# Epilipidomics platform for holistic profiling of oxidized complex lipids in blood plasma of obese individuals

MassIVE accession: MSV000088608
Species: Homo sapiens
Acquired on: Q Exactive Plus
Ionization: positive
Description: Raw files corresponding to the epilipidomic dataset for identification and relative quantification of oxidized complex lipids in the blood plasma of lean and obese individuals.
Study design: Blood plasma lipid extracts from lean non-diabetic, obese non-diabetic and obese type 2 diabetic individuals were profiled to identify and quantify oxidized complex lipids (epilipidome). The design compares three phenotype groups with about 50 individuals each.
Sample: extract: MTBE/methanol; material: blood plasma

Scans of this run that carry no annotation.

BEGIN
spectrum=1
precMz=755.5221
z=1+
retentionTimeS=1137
Product m/z | Height %
--- | ---
60.0816 | 7.0
71.0737 | 1.9
86.0970 | 30.0
87.1003 | 7.8
104.1074 | 2.9
125.0000 | 17.4
126.0032 | 1.6
184.0733 | 100.0
185.0768 | 24.6
186.0778 | 10.3
END

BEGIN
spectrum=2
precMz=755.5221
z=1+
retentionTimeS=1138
Product m/z | Height %
--- | ---
60.0816 | 6.9
71.0736 | 2.2
86.0970 | 30.5
87.1003 | 6.9
104.1073 | 2.8
124.9999 | 17.9
126.0031 | 1.7
184.0732 | 100.0
185.0768 | 27.0
186.0776 | 10.5
END

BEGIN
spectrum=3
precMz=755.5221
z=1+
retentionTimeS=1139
Product m/z | Height %
--- | ---
60.0816 | 6.5
71.0737 | 2.2
86.0970 | 30.3
87.1003 | 5.9
104.1074 | 3.2
125.0000 | 18.7
126.0033 | 2.0
184.0733 | 100.0
185.0768 | 26.0
186.0778 | 11.3
END

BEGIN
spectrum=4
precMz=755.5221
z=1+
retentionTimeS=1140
Product m/z | Height %
--- | ---
60.0816 | 6.4
71.0737 | 2.2
86.0970 | 28.9
87.1003 | 6.0
98.9846 | 1.7
104.1074 | 2.9
125.0000 | 16.9
184.0733 | 100.0
185.0768 | 25.3
186.0777 | 11.3
END

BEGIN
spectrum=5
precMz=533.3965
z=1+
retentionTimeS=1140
Product m/z | Height %
--- | ---
50.2614 | 5.4
71.4449 | 100.0
73.7533 | 6.0
75.7342 | 5.4
93.5059 | 6.7
94.1697 | 6.0
97.7051 | 19.5
131.7176 | 6.2
149.0583 | 6.0
345.4643 | 6.0
END

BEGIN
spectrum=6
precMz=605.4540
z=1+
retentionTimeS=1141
Product m/z | Height %
--- | ---
50.0042 | 5.8
51.4793 | 6.3
63.0868 | 5.8
68.8862 | 5.3
71.3194 | 22.1
71.3238 | 100.0
93.4195 | 7.3
97.7074 | 25.6
256.3449 | 6.9
END

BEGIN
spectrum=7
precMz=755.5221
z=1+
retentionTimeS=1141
Product m/z | Height %
--- | ---
60.0816 | 6.0
71.0739 | 1.8
86.0970 | 29.4
87.1003 | 5.8
104.1074 | 2.9
125.0000 | 15.9
127.0042 | 1.6
184.0733 | 100.0
185.0769 | 26.4
186.0777 | 10.7
END

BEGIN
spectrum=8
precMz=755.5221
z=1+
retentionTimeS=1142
Product m/z | Height %
--- | ---
60.0816 | 6.5
71.0737 | 2.1
86.0970 | 29.8
87.1002 | 6.2
104.1074 | 3.7
125.0000 | 17.0
126.0033 | 2.0
184.0733 | 100.0
185.0768 | 24.5
186.0778 | 11.3
END

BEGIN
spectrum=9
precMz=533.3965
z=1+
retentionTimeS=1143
Product m/z | Height %
--- | ---
53.9838 | 85.5
224.1454 | 100.0
496.3225 | 95.8
END

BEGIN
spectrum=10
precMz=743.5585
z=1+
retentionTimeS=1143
Product m/z | Height %
--- | ---
57.0707 | 5.6
60.0816 | 6.6
84.9353 | 5.2
86.0971 | 34.3
124.9997 | 14.3
147.1161 | 5.9
164.0713 | 4.6
184.0732 | 100.0
185.0775 | 5.0
227.9630 | 9.2
END

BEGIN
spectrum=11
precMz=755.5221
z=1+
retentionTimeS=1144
Product m/z | Height %
--- | ---
60.0816 | 7.2
71.0736 | 2.4
86.0970 | 30.7
87.1003 | 6.4
104.1074 | 4.0
125.0000 | 18.1
126.0034 | 2.0
184.0732 | 100.0
185.0768 | 27.6
186.0777 | 12.0
END

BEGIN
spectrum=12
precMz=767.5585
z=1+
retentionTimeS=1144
Product m/z | Height %
--- | ---
60.0816 | 6.8
71.0737 | 2.3
86.0970 | 30.2
87.1003 | 3.2
98.9846 | 1.6
104.1074 | 4.9
124.9999 | 17.6
126.0033 | 1.1
184.0732 | 100.0
185.0768 | 12.2
END

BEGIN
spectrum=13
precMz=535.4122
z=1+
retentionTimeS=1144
Product m/z | Height %
--- | ---
52.9927 | 79.2
85.1019 | 79.7
134.8747 | 81.4
251.0629 | 92.9
302.0501 | 81.0
372.4062 | 85.4
528.7075 | 100.0
528.8404 | 88.8
END

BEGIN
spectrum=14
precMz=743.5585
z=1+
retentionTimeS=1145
Product m/z | Height %
--- | ---
55.0552 | 3.3
60.0816 | 3.3
86.0970 | 26.1
95.0859 | 4.6
104.1070 | 3.7
125.0001 | 14.9
184.0733 | 100.0
185.0767 | 4.2
227.9746 | 4.4
463.4671 | 3.0
END

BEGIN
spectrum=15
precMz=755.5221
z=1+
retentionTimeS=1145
Product m/z | Height %
--- | ---
60.0816 | 6.6
71.0737 | 2.2
86.0970 | 30.0
87.1003 | 6.7
104.1073 | 4.7
125.0000 | 17.6
126.0034 | 1.9
184.0733 | 100.0
185.0768 | 25.9
186.0777 | 10.1
END

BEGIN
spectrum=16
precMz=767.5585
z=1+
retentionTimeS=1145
Product m/z | Height %
--- | ---
60.0816 | 6.6
71.0737 | 1.8
86.0970 | 28.7
87.1003 | 2.9
98.9847 | 1.4
104.1074 | 3.6
124.9999 | 17.8
184.0733 | 100.0
185.0768 | 13.3
END

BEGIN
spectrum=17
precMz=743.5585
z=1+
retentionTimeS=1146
Product m/z | Height %
--- | ---
60.0816 | 7.6
69.0706 | 2.6
86.0970 | 21.2
125.0001 | 17.5
184.0732 | 100.0
227.9693 | 4.5
611.1089 | 2.4
741.4469 | 2.8
END

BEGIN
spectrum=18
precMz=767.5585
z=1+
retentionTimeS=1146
Product m/z | Height %
--- | ---
60.0817 | 6.9
71.0737 | 2.0
86.0970 | 30.4
87.1003 | 3.3
98.9847 | 1.3
104.1074 | 3.8
124.9999 | 18.0
184.0733 | 100.0
185.0769 | 12.5
END

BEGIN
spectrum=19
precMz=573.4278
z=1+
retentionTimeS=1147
Product m/z | Height %
--- | ---
57.0707 | 60.4
71.0863 | 100.0
81.0708 | 58.2
101.9969 | 38.8
255.2310 | 50.3
410.7402 | 38.2
530.2883 | 40.4
550.1771 | 43.3
END

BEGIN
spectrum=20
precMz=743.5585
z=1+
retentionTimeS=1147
Product m/z | Height %
--- | ---
60.0816 | 5.5
71.0737 | 2.7
81.0706 | 2.9
86.0970 | 27.7
104.1080 | 2.3
125.0001 | 13.8
184.0733 | 100.0
185.0778 | 2.6
227.9625 | 3.9
554.5321 | 2.5
END

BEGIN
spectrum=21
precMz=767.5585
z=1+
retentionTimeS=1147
Product m/z | Height %
--- | ---
60.0816 | 6.3
71.0737 | 2.0
86.0970 | 28.7
87.1002 | 3.3
98.9846 | 1.7
104.1074 | 3.0
124.9999 | 17.8
184.0733 | 100.0
185.0768 | 13.4
END

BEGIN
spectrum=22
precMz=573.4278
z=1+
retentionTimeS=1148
Product m/z | Height %
--- | ---
57.0708 | 52.7
71.0862 | 100.0
81.0705 | 62.9
85.1020 | 35.8
95.0859 | 55.2
155.1430 | 57.4
158.0804 | 26.3
160.0250 | 31.8
304.8720 | 29.0
395.4192 | 27.1
END

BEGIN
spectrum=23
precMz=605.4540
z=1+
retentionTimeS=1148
Product m/z | Height %
--- | ---
50.0203 | 93.1
73.9882 | 92.6
243.3036 | 100.0
267.8721 | 94.0
END

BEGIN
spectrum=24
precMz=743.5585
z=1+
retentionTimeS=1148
Product m/z | Height %
--- | ---
60.0370 | 2.2
60.0816 | 6.4
71.0736 | 2.7
86.0970 | 31.4
104.1073 | 2.2
124.9999 | 16.8
184.0732 | 100.0
227.9620 | 2.8
479.9302 | 2.3
661.2571 | 2.1
END

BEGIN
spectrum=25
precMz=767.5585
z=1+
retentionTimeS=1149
Product m/z | Height %
--- | ---
60.0816 | 7.3
71.0737 | 2.3
86.0970 | 30.9
87.1003 | 3.9
98.9846 | 1.6
104.1074 | 3.4
125.0000 | 18.8
184.0733 | 100.0
185.0768 | 13.2
END

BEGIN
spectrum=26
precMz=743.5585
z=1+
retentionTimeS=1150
Product m/z | Height %
--- | ---
60.0817 | 4.9
71.0736 | 4.2
86.0970 | 23.2
104.1075 | 2.3
125.0001 | 17.4
153.9572 | 1.9
184.0733 | 100.0
227.9721 | 2.6
341.7007 | 1.7
352.1100 | 1.9
END

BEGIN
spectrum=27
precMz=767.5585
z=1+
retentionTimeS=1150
Product m/z | Height %
--- | ---
60.0816 | 6.5
71.0737 | 2.4
86.0970 | 28.9
87.1003 | 4.0
98.9846 | 1.7
104.1074 | 3.6
125.0000 | 17.5
184.0733 | 100.0
185.0768 | 12.1
END

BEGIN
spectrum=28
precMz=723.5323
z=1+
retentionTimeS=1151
Product m/z | Height %
--- | ---
57.0709 | 10.8
60.0565 | 100.0
227.1998 | 6.5
227.9947 | 10.5
380.7279 | 6.1
383.1407 | 7.4
495.2661 | 16.2
END

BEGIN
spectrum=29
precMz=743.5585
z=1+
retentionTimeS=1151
Product m/z | Height %
--- | ---
60.0817 | 4.9
71.0736 | 2.3
86.0971 | 32.5
124.9998 | 18.5
184.0732 | 100.0
227.9644 | 2.2
460.4644 | 2.3
593.1624 | 2.7
END

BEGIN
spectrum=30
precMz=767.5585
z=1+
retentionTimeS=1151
Product m/z | Height %
--- | ---
60.0816 | 7.3
71.0737 | 1.4
86.0970 | 29.9
87.1003 | 3.6
98.9846 | 1.2
104.1075 | 4.5
124.9999 | 18.0
126.0033 | 1.2
184.0733 | 100.0
185.0769 | 13.0
END
